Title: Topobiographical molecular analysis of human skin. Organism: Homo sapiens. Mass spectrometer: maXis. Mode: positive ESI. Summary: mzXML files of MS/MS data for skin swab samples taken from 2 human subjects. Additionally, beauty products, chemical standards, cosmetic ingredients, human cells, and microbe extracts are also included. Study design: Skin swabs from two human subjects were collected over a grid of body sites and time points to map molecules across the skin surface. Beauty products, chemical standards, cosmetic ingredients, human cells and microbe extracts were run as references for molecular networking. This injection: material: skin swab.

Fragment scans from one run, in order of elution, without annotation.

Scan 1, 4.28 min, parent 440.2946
MAJOR (20-50%): m/z 119.084, 131.084, 205.122, 221.097, 283.202, 320.230, 405.131
DOMINANT (50-100%): m/z 301.214, 319.227, 352.128

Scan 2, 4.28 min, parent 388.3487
MAJOR (20-50%): m/z 106.042, 181.123, 190.787, 240.054, 275.144, 311.217, 329.142, 382.317
DOMINANT (50-100%): m/z 125.053, 386.290

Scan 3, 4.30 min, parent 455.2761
DOMINANT (50-100%): m/z 132.091, 139.072, 174.062, 225.108, 245.142, 317.199, 383.162, 419.207, 437.219, 453.235

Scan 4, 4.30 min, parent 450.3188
MINOR (5-20%): m/z 125.095, 228.129, 246.139, 255.207, 416.241, 417.234
MAJOR (20-50%): m/z 245.137, 397.222
DOMINANT (50-100%): m/z 227.128, 415.232

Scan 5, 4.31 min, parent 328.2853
TRACE (0-5%): m/z 144.102
MINOR (5-20%): m/z 167.142, 185.154, 270.177
DOMINANT (50-100%): m/z 269.175

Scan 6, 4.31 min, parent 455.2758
DOMINANT (50-100%): m/z 109.067, 151.074, 177.057, 227.084, 298.009, 374.147, 385.129, 387.260, 442.857, 453.234

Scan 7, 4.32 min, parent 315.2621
MINOR (5-20%): m/z 127.073, 129.067, 130.050, 147.076, 171.101, 189.112, 205.098
MAJOR (20-50%): m/z 105.033, 150.062
DOMINANT (50-100%): m/z 149.059

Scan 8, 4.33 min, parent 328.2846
TRACE (0-5%): m/z 144.100, 149.060, 209.124, 271.179, 309.208
MINOR (5-20%): m/z 185.153, 270.178
MAJOR (20-50%): m/z 167.142
DOMINANT (50-100%): m/z 269.175

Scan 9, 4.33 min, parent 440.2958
MAJOR (20-50%): m/z 117.068, 128.061, 203.139, 259.206, 273.220, 283.207, 303.231, 326.141
DOMINANT (50-100%): m/z 301.216, 319.226

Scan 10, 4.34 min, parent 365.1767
MINOR (5-20%): m/z 275.121, 300.100
MAJOR (20-50%): m/z 137.093, 155.109, 183.067, 219.083, 243.099, 327.174, 345.192
DOMINANT (50-100%): m/z 363.207

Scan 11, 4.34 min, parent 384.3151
DOMINANT (50-100%): m/z 237.098, 240.073, 242.100, 249.116, 258.078, 343.156, 361.163, 363.206, 364.204, 367.206

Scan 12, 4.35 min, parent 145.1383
MINOR (5-20%): m/z 97.066, 109.017, 110.101, 116.074, 127.111
MAJOR (20-50%): m/z 109.101, 115.076, 118.095
DOMINANT (50-100%): m/z 103.076, 117.091

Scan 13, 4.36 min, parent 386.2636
MAJOR (20-50%): m/z 149.099, 211.139, 234.109, 237.105, 240.103
DOMINANT (50-100%): m/z 219.089, 227.127, 311.224, 363.203, 384.274

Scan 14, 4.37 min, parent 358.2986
TRACE (0-5%): m/z 145.052, 163.110, 321.197, 327.118, 341.134, 356.279
MINOR (5-20%): m/z 105.032, 155.142, 164.078
DOMINANT (50-100%): m/z 163.075

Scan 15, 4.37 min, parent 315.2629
MINOR (5-20%): m/z 109.101, 131.051, 150.062, 151.147, 186.187
MAJOR (20-50%): m/z 105.033, 129.065
DOMINANT (50-100%): m/z 130.049, 147.076, 149.059

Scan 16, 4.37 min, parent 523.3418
MAJOR (20-50%): m/z 105.071, 147.114, 179.048, 197.133, 239.145, 346.244, 420.249, 506.258
DOMINANT (50-100%): m/z 327.230, 345.243

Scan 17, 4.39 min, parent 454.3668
DOMINANT (50-100%): m/z 125.095, 144.102, 162.119, 238.105, 261.105, 439.222, 451.246, 451.277, 452.270, 452.318

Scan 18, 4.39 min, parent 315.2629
MINOR (5-20%): m/z 129.088, 147.079, 151.148, 163.072, 163.146, 189.118, 278.249
MAJOR (20-50%): m/z 105.033, 150.062
DOMINANT (50-100%): m/z 149.059

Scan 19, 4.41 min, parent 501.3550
MINOR (5-20%): m/z 167.107, 173.133, 262.111, 287.237, 484.272
MAJOR (20-50%): m/z 306.248, 324.265
DOMINANT (50-100%): m/z 261.109, 305.246, 323.257

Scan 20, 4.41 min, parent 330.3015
MINOR (5-20%): m/z 147.116, 193.120, 211.132, 272.197, 294.215, 295.221
MAJOR (20-50%): m/z 105.032, 271.190, 293.211
DOMINANT (50-100%): m/z 149.059

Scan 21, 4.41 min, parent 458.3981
MAJOR (20-50%): m/z 125.098, 160.992, 222.153, 227.129, 281.209, 306.924, 439.227, 456.836
DOMINANT (50-100%): m/z 249.142, 416.128

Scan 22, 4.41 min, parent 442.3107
MAJOR (20-50%): m/z 171.115, 207.136, 219.176, 267.208, 286.227, 322.245, 426.264
DOMINANT (50-100%): m/z 285.220, 303.231, 321.242

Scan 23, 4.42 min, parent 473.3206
MAJOR (20-50%): m/z 145.100, 162.020, 163.112, 259.205, 261.109, 278.221, 295.231
DOMINANT (50-100%): m/z 277.216, 327.202, 456.248

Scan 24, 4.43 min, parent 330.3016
MINOR (5-20%): m/z 139.112, 151.113, 155.107, 276.211, 311.221
MAJOR (20-50%): m/z 105.033, 150.060, 157.122, 293.209
DOMINANT (50-100%): m/z 149.059

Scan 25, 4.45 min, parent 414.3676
MAJOR (20-50%): m/z 241.192
DOMINANT (50-100%): m/z 121.107, 155.989, 233.231, 261.111, 399.242, 400.254, 411.296, 412.232, 412.295

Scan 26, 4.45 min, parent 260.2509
MINOR (5-20%): m/z 93.037, 107.086, 108.087, 189.097, 224.139, 232.121, 242.216
MAJOR (20-50%): m/z 200.172
DOMINANT (50-100%): m/z 106.085, 199.169

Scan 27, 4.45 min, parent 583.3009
MAJOR (20-50%): m/z 95.050, 128.066, 145.103, 217.073, 497.352
DOMINANT (50-100%): m/z 143.083, 267.158, 580.359, 581.283, 581.327

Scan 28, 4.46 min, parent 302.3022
MINOR (5-20%): m/z 107.088, 196.038, 248.235, 284.154, 284.258, 285.253, 289.139
MAJOR (20-50%): m/z 236.237, 267.250
DOMINANT (50-100%): m/z 266.247

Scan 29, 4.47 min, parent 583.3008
DOMINANT (50-100%): m/z 105.072, 108.106, 143.084, 179.082, 192.105, 261.107, 267.154, 349.198, 523.226, 581.370

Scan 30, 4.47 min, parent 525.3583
MAJOR (20-50%): m/z 105.069, 239.125, 311.238, 329.246, 330.249, 348.268, 522.296, 523.221
DOMINANT (50-100%): m/z 347.258, 523.280

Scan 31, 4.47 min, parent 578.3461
MINOR (5-20%): m/z 261.152
MAJOR (20-50%): m/z 201.127, 262.114, 338.107, 365.130, 381.183, 576.264
DOMINANT (50-100%): m/z 261.107, 337.104, 441.211

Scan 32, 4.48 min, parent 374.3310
MAJOR (20-50%): m/z 198.072, 216.137, 271.109, 285.207, 297.196, 303.156, 305.163, 340.376, 358.215
DOMINANT (50-100%): m/z 295.138

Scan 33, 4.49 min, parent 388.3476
TRACE (0-5%): m/z 107.085, 139.082, 142.132, 153.087, 165.168, 361.246, 367.657
MINOR (5-20%): m/z 145.050, 327.220
DOMINANT (50-100%): m/z 386.289

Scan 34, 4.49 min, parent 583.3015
DOMINANT (50-100%): m/z 109.100, 128.060, 131.087, 161.058, 201.128, 217.214, 295.154, 373.063, 486.758, 523.206

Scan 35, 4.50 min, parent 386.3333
MAJOR (20-50%): m/z 107.047, 124.118, 179.111, 198.120, 199.070, 203.107, 226.063, 253.087, 328.214
DOMINANT (50-100%): m/z 384.275

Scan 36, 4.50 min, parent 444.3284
MINOR (5-20%): m/z 109.103, 131.082, 175.152, 269.225, 287.239, 324.263, 426.267
MAJOR (20-50%): m/z 306.249
DOMINANT (50-100%): m/z 305.248, 323.257

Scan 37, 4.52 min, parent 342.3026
TRACE (0-5%): m/z 140.143, 144.098, 323.081
MINOR (5-20%): m/z 163.148, 199.169, 284.193
MAJOR (20-50%): m/z 105.033, 181.158
DOMINANT (50-100%): m/z 163.075, 283.190

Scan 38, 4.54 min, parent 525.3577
MAJOR (20-50%): m/z 284.127
DOMINANT (50-100%): m/z 105.071, 261.108, 262.108, 311.242, 329.251, 347.263, 507.269, 508.266, 523.256

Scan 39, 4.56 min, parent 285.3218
MINOR (5-20%): m/z 106.088, 113.060, 129.972, 149.133, 209.134, 241.236, 241.993, 249.149, 249.187
DOMINANT (50-100%): m/z 240.233

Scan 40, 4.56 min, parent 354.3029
MINOR (5-20%): m/z 95.087, 155.106, 167.065, 191.077, 214.093, 338.004, 352.223
MAJOR (20-50%): m/z 193.160, 296.194
DOMINANT (50-100%): m/z 295.190

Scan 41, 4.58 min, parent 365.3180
MAJOR (20-50%): m/z 126.051, 139.124, 247.088, 253.046, 267.722, 268.139, 287.163, 327.332
DOMINANT (50-100%): m/z 262.216, 307.273

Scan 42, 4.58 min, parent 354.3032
MINOR (5-20%): m/z 121.105, 125.100, 166.988, 225.105, 234.102, 252.136, 317.186
MAJOR (20-50%): m/z 105.070, 205.124
DOMINANT (50-100%): m/z 295.190

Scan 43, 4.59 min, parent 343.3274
TRACE (0-5%): m/z 164.077, 283.190
MINOR (5-20%): m/z 105.033, 163.074, 241.235
DOMINANT (50-100%): m/z 240.232

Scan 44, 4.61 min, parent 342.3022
MINOR (5-20%): m/z 164.076, 181.157, 241.234, 284.194, 285.207
MAJOR (20-50%): m/z 105.032, 199.167
DOMINANT (50-100%): m/z 163.076, 240.232, 283.190

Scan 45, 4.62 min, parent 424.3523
MAJOR (20-50%): m/z 234.078
DOMINANT (50-100%): m/z 175.150, 233.076, 261.107, 263.198, 355.268, 365.228, 373.280, 391.252, 409.269

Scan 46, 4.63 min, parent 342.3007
MINOR (5-20%): m/z 164.081, 181.158, 199.165, 241.234, 284.193, 285.202
MAJOR (20-50%): m/z 105.033, 240.231
DOMINANT (50-100%): m/z 163.075, 283.190

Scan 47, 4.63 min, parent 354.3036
MINOR (5-20%): m/z 95.017, 244.153
MAJOR (20-50%): m/z 144.099, 187.150, 193.154, 200.064, 219.099, 296.191, 297.192
DOMINANT (50-100%): m/z 295.190

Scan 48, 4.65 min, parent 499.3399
MINOR (5-20%): m/z 116.015, 145.101, 162.022, 304.235
MAJOR (20-50%): m/z 261.110, 285.220, 321.241
DOMINANT (50-100%): m/z 303.232, 481.272, 482.263

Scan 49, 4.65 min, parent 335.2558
MAJOR (20-50%): m/z 97.067, 155.039, 220.154, 233.146, 298.260, 306.697, 333.314
DOMINANT (50-100%): m/z 149.058, 150.063, 316.280

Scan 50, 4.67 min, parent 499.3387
MAJOR (20-50%): m/z 116.017, 162.022, 285.220, 304.234, 396.257, 464.250
DOMINANT (50-100%): m/z 261.110, 303.230, 481.271, 482.257

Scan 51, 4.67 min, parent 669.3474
DOMINANT (50-100%): m/z 131.087, 169.098, 170.100, 267.098, 328.203, 329.194, 337.229, 342.180, 353.198, 667.362

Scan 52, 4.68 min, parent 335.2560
MAJOR (20-50%): m/z 103.054, 137.098, 150.062, 155.108, 196.994, 220.106, 317.214, 318.171
DOMINANT (50-100%): m/z 149.060, 333.205

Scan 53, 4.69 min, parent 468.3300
MINOR (5-20%): m/z 131.084, 213.165, 233.079, 293.222
MAJOR (20-50%): m/z 129.069, 311.237, 330.255, 347.257
DOMINANT (50-100%): m/z 261.109, 329.249

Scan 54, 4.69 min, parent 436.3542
DOMINANT (50-100%): m/z 105.066, 128.035, 151.074, 205.125, 261.162, 346.178, 380.931, 417.296, 421.227, 434.266

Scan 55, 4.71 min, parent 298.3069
MINOR (5-20%): m/z 121.099, 190.090, 197.195, 204.103, 233.225, 250.255, 257.240, 268.261, 281.268
DOMINANT (50-100%): m/z 280.261

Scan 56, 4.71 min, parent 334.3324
MINOR (5-20%): m/z 120.065, 136.043, 150.064, 280.269, 317.290, 318.291
MAJOR (20-50%): m/z 105.033, 298.268, 316.284
DOMINANT (50-100%): m/z 149.061

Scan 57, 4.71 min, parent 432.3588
MINOR (5-20%): m/z 158.085, 159.111, 187.132, 340.274
MAJOR (20-50%): m/z 227.127, 245.139, 339.271, 413.255, 415.306
DOMINANT (50-100%): m/z 414.298

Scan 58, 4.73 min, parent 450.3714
MINOR (5-20%): m/z 133.065, 227.128, 239.094, 339.263, 416.305, 432.311, 433.309, 434.311
MAJOR (20-50%): m/z 415.302
DOMINANT (50-100%): m/z 414.299

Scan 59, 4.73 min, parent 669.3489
MAJOR (20-50%): m/z 95.050, 531.286
DOMINANT (50-100%): m/z 105.070, 116.063, 117.069, 169.098, 227.135, 261.112, 365.139, 549.242

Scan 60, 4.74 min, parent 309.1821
MAJOR (20-50%): m/z 107.049, 147.044, 161.060, 178.079
DOMINANT (50-100%): m/z 133.063, 137.059, 162.066, 235.077, 267.098, 277.123

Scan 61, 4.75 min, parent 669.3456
DOMINANT (50-100%): m/z 95.050, 105.072, 111.080, 133.105, 154.079, 163.072, 167.085, 169.098, 170.107, 510.305

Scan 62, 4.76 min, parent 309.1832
MAJOR (20-50%): m/z 147.043, 157.103, 163.073, 185.095, 307.187
DOMINANT (50-100%): m/z 133.064, 137.059, 157.067, 235.076, 291.190

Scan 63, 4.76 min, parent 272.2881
TRACE (0-5%): m/z 237.187, 251.080
MINOR (5-20%): m/z 100.074, 120.057, 121.100, 225.241, 236.235
MAJOR (20-50%): m/z 224.236, 255.252
DOMINANT (50-100%): m/z 254.247

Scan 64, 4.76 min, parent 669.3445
DOMINANT (50-100%): m/z 155.090, 183.114, 224.041, 309.143, 353.086, 543.319, 610.240, 666.416, 667.328, 667.380

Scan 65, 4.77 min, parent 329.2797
MINOR (5-20%): m/z 100.049, 105.033, 120.083, 130.047, 217.202, 222.153, 223.069, 245.117, 311.221
DOMINANT (50-100%): m/z 149.059

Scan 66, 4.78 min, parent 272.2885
MINOR (5-20%): m/z 119.090, 147.110, 179.196, 191.040, 224.239, 225.232, 250.113, 255.251
MAJOR (20-50%): m/z 100.077
DOMINANT (50-100%): m/z 254.247

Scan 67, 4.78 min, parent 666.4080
MINOR (5-20%): m/z 111.043, 127.076, 217.107, 218.111, 651.315, 652.321
MAJOR (20-50%): m/z 173.081, 650.308
DOMINANT (50-100%): m/z 155.071, 649.306

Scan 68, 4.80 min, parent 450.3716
TRACE (0-5%): m/z 133.102, 215.180, 321.256, 416.312
MINOR (5-20%): m/z 339.267, 340.271, 432.309, 433.314
MAJOR (20-50%): m/z 415.305
DOMINANT (50-100%): m/z 414.300

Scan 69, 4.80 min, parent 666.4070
MINOR (5-20%): m/z 111.044, 137.058, 156.075, 173.080, 467.238
MAJOR (20-50%): m/z 217.106, 651.309
DOMINANT (50-100%): m/z 155.071, 649.307, 650.314

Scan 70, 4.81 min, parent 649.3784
MINOR (5-20%): m/z 111.045, 125.062, 173.096, 217.108, 322.220, 338.105, 365.136
MAJOR (20-50%): m/z 155.073, 335.215
DOMINANT (50-100%): m/z 337.105

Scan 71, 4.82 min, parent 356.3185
MINOR (5-20%): m/z 123.085, 144.099, 159.078, 163.076, 177.162, 195.174, 213.184, 298.210, 342.193
DOMINANT (50-100%): m/z 297.205

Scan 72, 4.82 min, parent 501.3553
MINOR (5-20%): m/z 398.277
MAJOR (20-50%): m/z 116.017, 261.107, 287.234, 306.247, 323.256, 483.287, 484.274, 485.281
DOMINANT (50-100%): m/z 305.247

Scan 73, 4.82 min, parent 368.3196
MAJOR (20-50%): m/z 101.112, 105.073, 163.121, 235.124, 310.205, 365.130, 366.261
DOMINANT (50-100%): m/z 95.054, 309.207, 366.139

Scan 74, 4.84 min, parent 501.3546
MAJOR (20-50%): m/z 287.233, 337.221, 355.227, 398.273, 408.256, 484.278, 499.293
DOMINANT (50-100%): m/z 261.110, 305.247, 483.288

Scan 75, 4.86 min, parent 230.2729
MAJOR (20-50%): m/z 145.936, 160.997, 178.078, 195.137, 199.059, 228.277
DOMINANT (50-100%): m/z 105.032, 107.089, 212.237, 213.239

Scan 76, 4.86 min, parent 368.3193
MINOR (5-20%): m/z 110.072, 123.116, 189.164, 205.163, 249.196, 261.143, 365.147
MAJOR (20-50%): m/z 207.175, 366.266
DOMINANT (50-100%): m/z 366.140

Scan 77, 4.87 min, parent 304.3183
MINOR (5-20%): m/z 183.176, 222.108, 228.095, 268.142, 269.266, 288.286
MAJOR (20-50%): m/z 287.273
DOMINANT (50-100%): m/z 256.264, 268.261, 286.273

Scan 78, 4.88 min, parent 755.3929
MAJOR (20-50%): m/z 455.205
DOMINANT (50-100%): m/z 131.087, 141.070, 167.085, 169.098, 193.121, 195.122, 196.126, 253.158, 525.314

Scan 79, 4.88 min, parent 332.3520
MINOR (5-20%): m/z 106.045, 109.098, 150.064, 243.067, 249.112, 294.280, 295.168, 315.217
MAJOR (20-50%): m/z 105.034
DOMINANT (50-100%): m/z 149.059

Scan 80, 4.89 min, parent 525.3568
MAJOR (20-50%): m/z 119.085, 123.082, 131.086, 311.238, 422.278, 433.245, 433.272
DOMINANT (50-100%): m/z 329.247, 507.291, 508.280

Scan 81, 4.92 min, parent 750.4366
DOMINANT (50-100%): m/z 91.055, 154.083, 195.118, 253.159, 313.177, 373.196, 553.273, 613.289, 614.289, 673.311

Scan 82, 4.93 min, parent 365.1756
MAJOR (20-50%): m/z 140.148, 155.114, 177.004, 231.122, 253.116, 275.171, 363.175
DOMINANT (50-100%): m/z 210.002, 243.096, 348.256

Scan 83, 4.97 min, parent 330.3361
MINOR (5-20%): m/z 105.033, 125.094, 150.064, 211.209, 264.270, 277.265, 295.280, 312.292
DOMINANT (50-100%): m/z 149.059, 294.279

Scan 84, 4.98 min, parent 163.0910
TRACE (0-5%): m/z 139.977
MINOR (5-20%): m/z 100.994, 102.045, 106.035, 123.054, 142.980, 149.058
DOMINANT (50-100%): m/z 105.033

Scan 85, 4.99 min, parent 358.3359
MINOR (5-20%): m/z 157.123, 164.076, 180.129, 268.269, 340.285
MAJOR (20-50%): m/z 105.034, 300.226, 356.277
DOMINANT (50-100%): m/z 163.075, 299.223

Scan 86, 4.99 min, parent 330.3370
MINOR (5-20%): m/z 121.101, 183.098, 187.125, 211.131, 277.211, 293.187, 294.279
MAJOR (20-50%): m/z 105.034, 150.063
DOMINANT (50-100%): m/z 149.060

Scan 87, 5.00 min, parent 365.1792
MAJOR (20-50%): m/z 141.967, 169.192, 225.998, 273.133, 282.067, 343.712, 357.185
DOMINANT (50-100%): m/z 348.256, 349.247, 363.180

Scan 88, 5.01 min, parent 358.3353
MINOR (5-20%): m/z 197.190, 297.201, 300.225, 340.281, 347.667
MAJOR (20-50%): m/z 164.079, 356.284
DOMINANT (50-100%): m/z 105.034, 163.076, 299.218

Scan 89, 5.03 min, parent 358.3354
MINOR (5-20%): m/z 164.082, 179.177, 298.213, 300.224, 340.284, 341.283, 356.278
MAJOR (20-50%): m/z 105.032
DOMINANT (50-100%): m/z 163.075, 299.222

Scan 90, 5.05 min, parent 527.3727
DOMINANT (50-100%): m/z 107.089, 119.081, 131.085, 331.263, 332.261, 489.354, 492.277, 509.314, 510.302, 525.264

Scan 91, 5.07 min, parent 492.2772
MINOR (5-20%): m/z 149.023, 150.062, 194.093, 211.093, 265.110
MAJOR (20-50%): m/z 105.035, 117.091, 341.101
DOMINANT (50-100%): m/z 149.061, 193.087

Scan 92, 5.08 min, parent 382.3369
MINOR (5-20%): m/z 144.102, 165.160, 171.124, 194.194, 203.182, 221.185, 325.225, 340.080
MAJOR (20-50%): m/z 324.224
DOMINANT (50-100%): m/z 323.221

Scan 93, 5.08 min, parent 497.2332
MINOR (5-20%): m/z 197.103, 227.132
MAJOR (20-50%): m/z 105.029, 145.068, 306.238, 328.665, 341.104, 385.231, 482.322
DOMINANT (50-100%): m/z 261.110

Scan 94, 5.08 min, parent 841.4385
MAJOR (20-50%): m/z 107.047, 143.087, 703.011
DOMINANT (50-100%): m/z 195.118, 370.292, 371.296, 421.199, 481.222, 541.241, 542.254

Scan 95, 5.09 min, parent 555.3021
MAJOR (20-50%): m/z 113.058, 136.081, 173.129, 227.127, 275.193, 485.308, 553.347
DOMINANT (50-100%): m/z 117.069, 495.214, 496.225

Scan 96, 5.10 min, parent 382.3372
TRACE (0-5%): m/z 137.135, 203.176, 239.201, 354.181
MINOR (5-20%): m/z 165.162, 193.197, 221.193, 324.225, 380.280
DOMINANT (50-100%): m/z 323.221

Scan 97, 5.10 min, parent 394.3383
MAJOR (20-50%): m/z 147.126, 149.133, 153.018, 189.091, 189.165, 251.133, 257.142, 378.355
DOMINANT (50-100%): m/z 333.207, 392.280

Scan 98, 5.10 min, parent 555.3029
MAJOR (20-50%): m/z 117.070, 131.085, 185.088, 227.131, 267.164, 275.200, 471.221, 521.284
DOMINANT (50-100%): m/z 145.101, 495.226

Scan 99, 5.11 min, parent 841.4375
MAJOR (20-50%): m/z 223.147
DOMINANT (50-100%): m/z 155.090, 206.108, 221.135, 370.290, 421.189, 541.236, 601.265, 781.320, 839.333

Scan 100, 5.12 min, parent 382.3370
TRACE (0-5%): m/z 140.089, 165.164, 171.066, 325.225, 380.292
MINOR (5-20%): m/z 109.102, 221.189, 239.201, 324.225
DOMINANT (50-100%): m/z 323.220

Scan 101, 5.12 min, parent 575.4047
MAJOR (20-50%): m/z 125.094, 261.110, 369.226, 558.340
DOMINANT (50-100%): m/z 227.128, 337.105, 387.238, 415.233, 539.317, 557.330

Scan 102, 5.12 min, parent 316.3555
MINOR (5-20%): m/z 131.087, 150.061, 177.091, 252.268, 283.287, 314.324
MAJOR (20-50%): m/z 105.033, 282.281, 300.289
DOMINANT (50-100%): m/z 149.058

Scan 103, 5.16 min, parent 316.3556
MINOR (5-20%): m/z 106.032, 145.106, 185.118, 279.234, 282.284, 300.292, 301.293
MAJOR (20-50%): m/z 105.032, 150.064
DOMINANT (50-100%): m/z 149.060

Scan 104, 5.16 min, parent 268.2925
DOMINANT (50-100%): m/z 133.107, 135.085, 153.053, 153.124, 169.050, 171.127, 209.084, 209.193, 215.176, 238.090

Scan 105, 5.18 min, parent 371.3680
TRACE (0-5%): m/z 270.270, 312.228
MINOR (5-20%): m/z 269.267, 311.222
DOMINANT (50-100%): m/z 268.264

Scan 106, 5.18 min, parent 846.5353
MINOR (5-20%): m/z 120.088, 135.079, 416.215, 433.236, 438.197, 843.377
MAJOR (20-50%): m/z 119.085, 432.240
DOMINANT (50-100%): m/z 415.211, 437.192

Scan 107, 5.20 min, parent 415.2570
MINOR (5-20%): m/z 107.085, 117.066, 129.053, 383.245, 412.304, 413.247
MAJOR (20-50%): m/z 120.088, 135.080, 413.308
DOMINANT (50-100%): m/z 119.086

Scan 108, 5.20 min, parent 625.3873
MINOR (5-20%): m/z 135.075, 335.219, 339.111, 359.092, 416.231, 569.327, 588.454, 623.353
MAJOR (20-50%): m/z 338.108
DOMINANT (50-100%): m/z 337.104

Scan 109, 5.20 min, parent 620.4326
MINOR (5-20%): m/z 125.096, 398.230
MAJOR (20-50%): m/z 337.103, 397.221, 416.236, 567.314, 585.328, 586.329
DOMINANT (50-100%): m/z 227.128, 415.234

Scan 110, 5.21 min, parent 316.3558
TRACE (0-5%): m/z 106.036, 207.059, 301.131, 306.259
MINOR (5-20%): m/z 106.086, 150.063, 229.081, 233.228
MAJOR (20-50%): m/z 105.034
DOMINANT (50-100%): m/z 149.059

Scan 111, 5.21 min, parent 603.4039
MAJOR (20-50%): m/z 125.094, 227.130, 261.108, 366.140, 397.221, 415.232, 567.320, 568.319, 585.326
DOMINANT (50-100%): m/z 365.133

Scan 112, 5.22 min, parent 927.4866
DOMINANT (50-100%): m/z 143.089, 155.083, 181.103, 221.130, 247.148, 447.209, 507.232, 627.285, 687.292, 923.014

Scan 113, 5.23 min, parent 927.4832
MAJOR (20-50%): m/z 105.070, 119.088, 207.115, 263.135, 687.304, 923.011
DOMINANT (50-100%): m/z 193.100, 305.189, 567.258, 627.270

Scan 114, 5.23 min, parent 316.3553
MINOR (5-20%): m/z 85.907, 111.084, 118.073, 150.065, 248.090, 264.088, 269.273, 306.252
MAJOR (20-50%): m/z 105.033
DOMINANT (50-100%): m/z 149.059

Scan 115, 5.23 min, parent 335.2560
MAJOR (20-50%): m/z 106.036, 132.086, 166.077, 199.067
DOMINANT (50-100%): m/z 149.056, 150.063, 271.247, 275.205, 319.189, 333.171

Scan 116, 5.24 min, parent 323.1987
MINOR (5-20%): m/z 133.064, 161.057, 177.089, 178.087, 228.110, 230.126, 281.115, 321.204
MAJOR (20-50%): m/z 176.083
DOMINANT (50-100%): m/z 321.109

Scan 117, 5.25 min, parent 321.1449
MAJOR (20-50%): m/z 161.056, 165.090, 229.122, 244.128, 319.222
DOMINANT (50-100%): m/z 105.072, 133.064, 151.078, 176.082, 230.128

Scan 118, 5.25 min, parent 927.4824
MAJOR (20-50%): m/z 627.268
DOMINANT (50-100%): m/z 129.069, 169.102, 191.082, 447.217, 567.255, 687.298, 923.000, 924.022, 925.488
